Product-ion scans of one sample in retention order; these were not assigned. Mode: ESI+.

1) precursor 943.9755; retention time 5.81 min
314.9893 9%, 371.1776 20%, 373.0876 29%, 422.6582 8%, 446.9203 17%, 493.0668 8%, 591.1411 17%, 626.1006 17%
683.8787 19%, 705.9845 11%, 737.0419 19%, 906.2164 13%, 943.9706 100%

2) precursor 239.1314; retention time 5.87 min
105.0203 16%, 105.0375 38%, 106.0362 28%, 117.0909 29%, 152.1617 17%, 163.0751 100%, 203.0549 21%, 239.1319 17%

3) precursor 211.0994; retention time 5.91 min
95.0892 18%, 105.0350 65%, 149.0532 100%, 183.0532 20%, 211.0992 19%

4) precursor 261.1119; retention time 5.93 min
182.0876 8%, 261.1115 100%

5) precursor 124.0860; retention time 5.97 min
123.0982 21%, 124.0397 24%, 124.0857 100%

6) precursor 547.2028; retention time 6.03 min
183.1173 1%, 233.0314 3%, 233.0807 13%, 238.8181 2%, 261.0920 2%, 295.9771 1%, 318.0656 2%, 322.0464 3%
336.9797 2%, 337.1046 100%, 337.2064 2%, 338.0521 2%, 338.1143 20%, 380.8124 1%, 397.0880 3%, 406.2547 3%
409.0329 2%, 507.0305 2%, 509.0963 2%, 511.1595 3%, 521.0652 2%, 545.3325 3%

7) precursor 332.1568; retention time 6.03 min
149.0590 100%, 150.0600 9%, 151.1043 14%, 243.0280 9%, 308.9057 2%, 330.3355 19%

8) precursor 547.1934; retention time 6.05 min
233.0730 13%, 234.0806 11%, 296.1754 3%, 299.1026 4%, 307.1408 5%, 319.8922 7%, 336.9421 2%, 337.0387 14%
337.1082 100%, 337.8649 1%, 337.9284 2%, 338.1088 24%, 338.9004 2%, 338.9621 1%, 339.6519 2%, 339.9573 1%
340.2955 2%, 365.1211 5%, 367.1591 4%, 412.9679 4%, 429.1185 2%, 472.9742 4%

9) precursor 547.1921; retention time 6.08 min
167.8554 1%, 223.1566 3%, 233.0087 2%, 233.0579 10%, 233.0837 16%, 267.0358 5%, 301.0800 4%, 325.0284 2%
336.1252 2%, 337.0221 2%, 337.0509 4%, 337.1101 100%, 337.7929 2%, 338.1104 15%, 338.2554 2%, 339.1073 9%
340.2736 2%, 343.0782 2%, 365.1294 3%, 366.1243 2%, 390.9937 1%, 517.4130 2%

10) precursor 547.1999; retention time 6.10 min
181.0275 2%, 202.9640 2%, 227.9245 2%, 233.0806 13%, 233.1134 2%, 254.9920 2%, 265.1312 2%, 336.0989 2%
336.8202 1%, 337.0274 4%, 337.1060 100%, 338.0235 2%, 338.1048 12%, 339.0712 2%, 339.1202 3%, 365.1598 2%
410.1803 3%, 470.1549 2%, 533.0911 2%

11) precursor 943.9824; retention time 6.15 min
174.0282 6%, 267.1272 8%, 294.1636 14%, 315.2109 11%, 337.0989 18%, 338.0839 4%, 429.2034 11%, 471.0264 8%
509.1761 6%, 561.0785 6%, 600.1276 4%, 627.0521 10%, 630.2087 2%, 678.4296 5%, 713.1991 9%, 718.4138 7%
785.9459 4%, 849.4999 4%, 885.1044 3%, 908.9225 3%, 943.9865 100%

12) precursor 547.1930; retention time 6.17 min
175.0349 3%, 233.0680 18%, 233.0875 17%, 261.1135 3%, 282.0133 3%, 314.2214 4%, 314.8242 3%, 337.0318 6%
337.1032 100%, 337.2075 2%, 338.0293 5%, 338.1135 38%, 338.3809 2%, 338.9639 3%, 339.0990 4%, 365.1198 3%
370.0996 1%, 408.0694 3%, 419.0179 2%, 513.0486 2%, 545.1625 2%, 545.2579 4%

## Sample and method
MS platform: maXis
Method: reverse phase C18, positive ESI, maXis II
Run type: blank
Dataset: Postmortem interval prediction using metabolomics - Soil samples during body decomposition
